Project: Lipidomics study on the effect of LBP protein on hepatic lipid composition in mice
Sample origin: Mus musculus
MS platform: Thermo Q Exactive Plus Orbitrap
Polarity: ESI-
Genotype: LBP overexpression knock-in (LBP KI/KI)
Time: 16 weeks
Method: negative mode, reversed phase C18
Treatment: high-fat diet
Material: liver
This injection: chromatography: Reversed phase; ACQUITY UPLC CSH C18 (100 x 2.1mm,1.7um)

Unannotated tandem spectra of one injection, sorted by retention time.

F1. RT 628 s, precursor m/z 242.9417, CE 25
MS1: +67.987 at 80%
(174.9541;100)
(146.9592;27)
(225.1469;3)
(181.1584;3)
(110.0231;2)

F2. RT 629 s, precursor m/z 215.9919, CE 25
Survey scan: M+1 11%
(215.9915;100)
(144.0073;2)

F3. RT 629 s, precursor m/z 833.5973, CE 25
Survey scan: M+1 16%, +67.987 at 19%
(280.2346;100)
(279.2313;88)
(773.5772;73)
(281.2376;47)
(284.2651;46)
(283.2631;37)
(282.2401;12)
(772.5662;10)
(285.2679;10)
(423.2146;9)
(233.2830;9)
(751.4243;8)
(115.1458;7)

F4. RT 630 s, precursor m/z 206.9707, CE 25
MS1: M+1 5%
(162.9809;100)
(206.9706;45)
(118.9914;17)
(161.0437;4)
(121.0277;4)
(164.8937;4)

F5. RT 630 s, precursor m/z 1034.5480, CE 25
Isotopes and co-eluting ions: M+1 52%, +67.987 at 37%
(112.9837;100)
(174.9536;19)
(265.1458;10)
(229.8527;10)
(1008.2385;9)
(180.9715;9)

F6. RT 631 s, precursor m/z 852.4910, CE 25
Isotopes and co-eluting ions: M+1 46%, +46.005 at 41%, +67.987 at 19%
(716.5189;100)
(303.2305;92)
(281.2457;84)
(304.2336;55)
(283.2625;49)
(255.2307;32)
(767.5381;27)
(784.5054;21)
(258.2778;17)
(520.1730;16)
(75.9273;15)
(144.8861;15)
(219.0127;14)

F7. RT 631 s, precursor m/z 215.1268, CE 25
(215.0078;100)
(215.0570;1)
(215.0466;1)

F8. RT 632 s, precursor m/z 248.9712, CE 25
(248.9713;100)
(112.9838;5)
(106.9265;1)
(168.0328;1)

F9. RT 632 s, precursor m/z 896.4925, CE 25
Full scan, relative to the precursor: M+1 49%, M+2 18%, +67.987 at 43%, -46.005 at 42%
(896.4935;100)
(564.2598;36)
(433.1885;24)
(584.2288;24)
(303.2307;22)
(297.9987;18)
(126.9033;13)
(283.2621;9)
(279.9901;6)
(196.0369;5)
(413.2206;5)
(110.9389;4)
(447.1809;3)
(240.0939;3)
(246.2180;3)
(144.9033;3)
(817.6025;3)
(343.1126;3)
(193.8148;3)

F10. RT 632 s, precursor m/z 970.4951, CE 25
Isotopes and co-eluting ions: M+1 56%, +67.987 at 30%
(303.2305;100)
(766.5354;87)
(283.2630;27)
(112.9838;24)
(834.5138;11)
(480.3094;9)
(570.1931;7)
(824.2396;7)
(306.3621;5)

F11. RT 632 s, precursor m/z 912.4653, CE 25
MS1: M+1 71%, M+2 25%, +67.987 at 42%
(580.2299;100)
(820.4560;68)
(536.2416;43)
(600.2000;32)
(285.9767;26)
(912.4551;16)
(552.2348;13)
(556.2094;10)
(534.2271;8)
(303.2308;7)
(283.2621;6)
(581.2381;5)
(78.9572;5)
(126.9038;5)
(554.1993;5)
(766.5352;4)
(491.1762;4)
(122.9267;4)
(109.0277;4)
(455.3258;4)

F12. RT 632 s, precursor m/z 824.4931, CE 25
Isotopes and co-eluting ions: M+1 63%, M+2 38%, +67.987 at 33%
(303.2308;100)
(824.4924;47)
(766.5336;39)
(283.2617;38)
(480.3062;9)
(259.2412;6)
(361.1881;6)
(95.8945;4)
(85.0478;4)
(115.1480;3)

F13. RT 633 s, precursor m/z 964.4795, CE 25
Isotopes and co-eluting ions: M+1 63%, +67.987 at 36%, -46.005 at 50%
(896.4911;100)
(564.2587;30)
(174.9543;30)
(303.2296;17)
(433.1872;15)
(584.2307;10)
(297.9989;9)
(146.9588;6)
(252.2940;6)
(399.2146;5)
(150.9243;5)

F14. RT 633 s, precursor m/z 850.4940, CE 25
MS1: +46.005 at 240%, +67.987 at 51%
(303.2309;100)
(766.5344;39)
(283.2619;36)
(480.3029;7)
(729.1038;5)
(554.5478;4)
(168.0461;4)
(275.0434;4)

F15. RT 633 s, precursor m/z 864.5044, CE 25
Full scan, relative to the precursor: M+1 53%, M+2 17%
(96.9583;100)
(303.2290;7)
(79.9554;6)
(766.5386;4)
(284.8993;3)
(661.3980;3)
(149.8514;3)

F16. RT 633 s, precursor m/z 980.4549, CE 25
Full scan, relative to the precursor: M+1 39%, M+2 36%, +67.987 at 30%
(580.2328;100)
(820.4575;68)
(536.2420;44)
(146.9369;37)
(600.1954;34)
(912.4626;25)
(80.0253;16)
(758.7962;16)
(399.0302;15)
(390.0848;15)
(509.0054;14)

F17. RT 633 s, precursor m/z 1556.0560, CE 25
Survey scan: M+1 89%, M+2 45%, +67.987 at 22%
(303.2308;100)
(283.2621;48)
(766.5358;39)
(480.3035;7)
(259.2405;7)
(227.4070;5)
(304.2353;4)
(301.5525;4)
(140.0092;3)
(768.5342;3)
(78.9575;3)
(238.8083;2)

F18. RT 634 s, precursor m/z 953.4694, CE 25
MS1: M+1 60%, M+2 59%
(529.2254;100)
(549.1915;52)
(308.9703;38)
(621.2330;32)
(575.2266;28)
(608.2231;19)
(861.4566;15)
(641.2063;14)
(840.1156;13)
(464.2436;13)
(808.0496;12)
(109.0089;12)
(200.9963;12)

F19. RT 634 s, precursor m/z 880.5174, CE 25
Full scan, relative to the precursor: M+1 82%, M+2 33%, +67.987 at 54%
(880.5197;100)
(548.2794;37)
(303.2307;36)
(766.5291;15)
(283.2624;13)
(417.2142;11)
(568.2495;10)
(588.5502;10)
(254.9906;9)
(187.9595;9)

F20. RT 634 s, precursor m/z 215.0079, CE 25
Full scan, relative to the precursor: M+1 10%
(215.0078;100)
(215.0570;1)
(215.1274;1)

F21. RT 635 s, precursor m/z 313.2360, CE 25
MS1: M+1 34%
(313.2362;100)
(75.0070;36)
(255.2308;12)
(269.2083;6)
(229.7847;5)
(76.9825;4)

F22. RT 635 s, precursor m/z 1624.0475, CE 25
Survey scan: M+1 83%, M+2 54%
(303.2304;100)
(283.2634;41)
(229.5253;29)
(766.5245;28)
(78.6689;19)
(1026.8475;17)
(1089.2975;16)
(1145.4792;16)
(797.7915;15)
(220.1293;15)
(292.0555;15)
(301.5511;14)
(110.9361;14)
(87.6543;14)
(273.8894;14)
(136.3316;14)
(192.3979;13)
(117.8498;13)
(210.3091;13)
(88.9380;13)
(79.4526;13)
(91.5689;12)

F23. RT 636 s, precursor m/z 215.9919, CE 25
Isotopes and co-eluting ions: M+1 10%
(215.9913;100)
(144.0070;2)

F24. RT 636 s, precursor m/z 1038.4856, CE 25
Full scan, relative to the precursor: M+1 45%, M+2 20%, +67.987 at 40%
(766.5349;100)
(303.2304;85)
(112.9840;61)
(834.5190;32)
(283.2624;27)
(480.3100;10)
(165.7958;9)
(136.9080;9)
(180.8961;9)
(804.6198;9)
(646.0746;9)

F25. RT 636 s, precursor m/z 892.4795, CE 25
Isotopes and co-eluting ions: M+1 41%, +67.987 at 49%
(303.2308;100)
(824.4963;75)
(766.5335;36)
(283.2624;34)
(102.9549;19)
(416.9095;11)
(798.5887;10)
(792.2374;10)
(342.6916;9)
(613.9308;9)

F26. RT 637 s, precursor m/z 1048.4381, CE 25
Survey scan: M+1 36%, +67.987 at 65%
(580.2316;100)
(146.9365;85)
(190.9262;73)
(415.9426;41)
(724.0782;41)
(937.5775;38)
(451.4109;37)
(110.9415;37)
(133.9104;36)
(167.1223;31)

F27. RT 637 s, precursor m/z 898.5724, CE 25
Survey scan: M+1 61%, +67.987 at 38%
(112.9837;100)
(110.9305;7)
(565.2647;7)
(205.8011;6)

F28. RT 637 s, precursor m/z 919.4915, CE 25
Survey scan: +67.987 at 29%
(303.2318;100)
(767.5367;44)
(766.5287;37)
(304.2344;32)
(283.2626;26)
(851.5208;25)
(129.9738;19)
(279.3477;18)
(95.9233;15)

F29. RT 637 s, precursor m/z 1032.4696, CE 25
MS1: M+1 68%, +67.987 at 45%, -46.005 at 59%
(896.4955;100)
(174.9540;50)
(564.2622;17)
(550.0262;12)
(438.4245;11)
(433.1906;10)
(346.1413;9)
(241.0526;9)
(352.2063;9)
(248.8956;9)
(267.7632;9)

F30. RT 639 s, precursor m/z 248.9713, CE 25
(248.9713;100)
(112.9838;51)
(180.9103;6)
(136.9082;2)

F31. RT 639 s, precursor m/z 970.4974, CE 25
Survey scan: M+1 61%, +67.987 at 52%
(303.2314;100)
(766.5332;85)
(112.9836;39)
(283.2627;35)
(834.5140;17)
(168.0445;11)
(480.3033;10)
(783.2031;10)
(902.4333;9)
(653.7081;9)
(405.3582;8)
(351.2503;8)
(164.8114;8)
(104.0992;7)

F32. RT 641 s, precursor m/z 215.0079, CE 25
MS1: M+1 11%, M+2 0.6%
(215.0078;100)
(214.9581;1)
(215.1267;1)

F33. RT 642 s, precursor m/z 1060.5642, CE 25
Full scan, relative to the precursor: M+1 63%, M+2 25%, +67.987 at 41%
(112.9838;100)
(180.9709;13)
(248.9584;6)
(992.5345;4)
(759.0659;4)
(645.4827;4)
(264.7166;4)
(136.9088;4)
(784.3953;3)
(408.0609;3)
(315.8405;3)
(180.8988;3)
(81.9668;3)
(84.9079;3)

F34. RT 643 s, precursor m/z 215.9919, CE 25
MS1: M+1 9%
(215.9917;100)
(144.0070;2)

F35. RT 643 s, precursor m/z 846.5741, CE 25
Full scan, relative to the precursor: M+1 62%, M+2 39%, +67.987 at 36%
(305.2466;100)
(796.5797;43)
(283.2624;36)
(508.3419;5)
(290.7498;4)
(175.0517;4)
(183.9528;3)

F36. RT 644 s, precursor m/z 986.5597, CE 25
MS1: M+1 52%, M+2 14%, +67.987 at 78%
(174.9542;100)
(146.9595;37)
(939.6440;11)
(155.0062;8)
(301.9157;8)
(102.9814;7)
(743.1183;7)
(236.8659;7)
(371.3939;6)

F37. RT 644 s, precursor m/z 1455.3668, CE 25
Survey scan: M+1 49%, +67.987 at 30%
(306.0809;100)
(87.0071;34)
(158.0441;18)
(1147.7792;10)
(101.0228;9)
(262.0916;8)
(116.0334;7)
(113.0226;7)
(218.0651;7)
(75.0071;7)
(154.0492;6)
(89.0226;6)
(143.0330;5)
(620.5942;5)
(944.6996;5)
(100.0387;4)
(186.0392;4)
(119.0330;4)
(142.0493;4)
(202.0696;4)
(161.0433;4)
(112.0386;3)

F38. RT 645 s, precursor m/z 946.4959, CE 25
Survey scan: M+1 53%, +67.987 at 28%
(279.2310;100)
(742.5370;83)
(112.9837;32)
(283.2631;27)
(810.5187;13)
(279.1964;7)
(570.2170;5)
(922.1539;4)
(101.0629;4)
(424.9509;4)
(271.1533;4)
(390.1028;4)

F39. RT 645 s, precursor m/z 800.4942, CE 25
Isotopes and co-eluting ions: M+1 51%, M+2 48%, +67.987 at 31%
(279.2308;100)
(800.4916;47)
(742.5342;30)
(283.2624;29)
(327.2332;4)
(630.6204;4)
(462.2943;4)
(185.0385;4)

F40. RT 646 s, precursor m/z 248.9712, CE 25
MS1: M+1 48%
(248.9713;100)
(112.9838;63)
(180.9096;8)
(180.9717;2)
(162.8556;1)

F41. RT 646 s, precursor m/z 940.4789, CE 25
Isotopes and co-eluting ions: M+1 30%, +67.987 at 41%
(872.4934;100)
(174.9537;24)
(564.2555;14)
(409.1886;14)
(279.2299;14)
(112.9837;8)
(294.8741;7)
(196.9184;7)

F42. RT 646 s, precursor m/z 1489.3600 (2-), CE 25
(279.2302;100)
(306.0817;72)
(1454.8762;57)
(283.2610;44)
(231.6452;39)
(1944.2263;38)
(1179.5481;35)
(122.9406;35)
(724.9758;34)
(526.9070;34)
(165.9180;32)
(769.3671;32)
(196.6582;30)
(109.4324;30)
(125.1719;29)
(183.0673;29)
(338.3871;28)
(106.8204;28)
(168.0371;27)
(100.0393;27)
(131.9793;27)
(79.5387;26)

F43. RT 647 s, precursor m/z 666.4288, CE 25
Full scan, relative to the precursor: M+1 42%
(126.9032;100)

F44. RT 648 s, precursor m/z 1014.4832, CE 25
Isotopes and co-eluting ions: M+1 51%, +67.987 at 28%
(742.5366;100)
(279.2315;69)
(112.9839;67)
(810.5284;50)
(283.2625;21)
(144.8973;15)
(110.9353;13)
(82.1171;12)
(159.9936;12)
(635.5247;10)
(180.9692;10)

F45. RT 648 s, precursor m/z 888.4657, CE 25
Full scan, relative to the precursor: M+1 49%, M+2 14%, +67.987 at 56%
(796.4517;100)
(580.2299;82)
(576.2017;51)
(536.2401;29)
(112.9836;25)
(126.9036;21)
(285.9773;20)
(824.2166;17)
(235.1588;16)
(132.0985;16)
(270.8217;16)
(88.0598;14)

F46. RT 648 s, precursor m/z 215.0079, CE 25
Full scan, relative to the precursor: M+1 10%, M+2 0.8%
(215.0078;100)
(214.9583;1)

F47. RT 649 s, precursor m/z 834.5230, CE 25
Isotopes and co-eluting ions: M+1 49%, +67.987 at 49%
(303.2311;100)
(766.5349;47)
(283.2628;46)
(480.3052;11)
(502.1607;6)
(507.7480;6)
(561.4200;6)

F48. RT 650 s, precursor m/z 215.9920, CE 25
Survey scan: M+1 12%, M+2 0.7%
(215.9918;100)
(144.0070;2)

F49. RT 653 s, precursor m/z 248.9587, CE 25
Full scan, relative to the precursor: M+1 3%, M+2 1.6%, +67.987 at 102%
(112.9838;100)
(180.9104;12)
(136.9080;3)
(154.9723;2)

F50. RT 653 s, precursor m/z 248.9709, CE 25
(248.9713;100)
(112.9838;93)
(180.9106;12)
(136.9086;2)

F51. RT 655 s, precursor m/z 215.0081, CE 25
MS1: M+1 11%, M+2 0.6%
(215.0078;100)
(215.0574;1)
(215.1253;1)
(214.9595;1)
(214.9687;1)
(215.0468;1)

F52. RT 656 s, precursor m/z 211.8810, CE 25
(126.9032;100)
(211.8805;20)

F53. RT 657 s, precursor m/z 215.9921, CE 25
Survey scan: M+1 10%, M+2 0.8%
(215.9914;100)
(144.0072;2)

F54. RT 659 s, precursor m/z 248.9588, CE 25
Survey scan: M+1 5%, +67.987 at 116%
(112.9838;100)
(180.9106;12)
(136.9082;3)

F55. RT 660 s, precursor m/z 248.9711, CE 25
(248.9713;100)
(112.9838;85)
(180.9104;12)
(136.9080;2)

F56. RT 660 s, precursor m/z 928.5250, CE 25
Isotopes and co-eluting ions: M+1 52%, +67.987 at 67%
(329.2466;100)
(792.5522;94)
(283.2617;36)
(285.2567;19)
(709.3042;13)
(123.8474;10)

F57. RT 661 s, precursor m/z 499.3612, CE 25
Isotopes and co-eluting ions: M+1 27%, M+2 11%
(125.0956;100)
(255.2317;89)
(187.0950;43)
(261.1325;41)
(243.1218;40)
(499.3598;37)
(226.9013;36)
(226.9642;30)
(294.8861;19)
(158.9765;19)
(404.7272;9)
(125.8709;9)

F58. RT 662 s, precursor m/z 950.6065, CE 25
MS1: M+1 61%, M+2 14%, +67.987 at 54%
(112.9840;100)
(882.5281;24)
(344.9917;12)
(619.7885;11)
(405.6742;11)
(168.0393;10)
(273.3117;10)
(936.9908;10)
(621.3395;10)
(203.0621;10)

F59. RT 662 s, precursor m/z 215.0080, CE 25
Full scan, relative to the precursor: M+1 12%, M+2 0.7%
(215.0078;100)
(215.0570;1)
(215.0470;1)

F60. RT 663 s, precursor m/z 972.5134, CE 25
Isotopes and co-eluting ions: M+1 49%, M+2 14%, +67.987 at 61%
(305.2461;100)
(768.5510;84)
(112.9838;37)
(283.2614;24)
(836.5372;16)
(655.2717;7)
(142.1527;7)
(467.2223;6)

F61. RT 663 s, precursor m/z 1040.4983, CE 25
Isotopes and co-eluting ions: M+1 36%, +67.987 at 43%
(112.9839;100)
(768.5477;81)
(305.2465;66)
(836.5433;41)
(76.0681;27)
(99.0293;26)
(516.2164;24)
(283.2644;24)
(110.9274;23)
(262.2530;23)
(309.9081;23)
(123.1132;22)

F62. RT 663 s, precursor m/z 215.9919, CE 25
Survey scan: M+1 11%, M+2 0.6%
(215.9919;100)
(144.0072;3)
(157.8616;1)

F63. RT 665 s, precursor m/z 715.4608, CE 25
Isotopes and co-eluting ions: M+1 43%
(126.9031;100)
(227.8373;4)
(551.0109;2)
(100.9598;2)
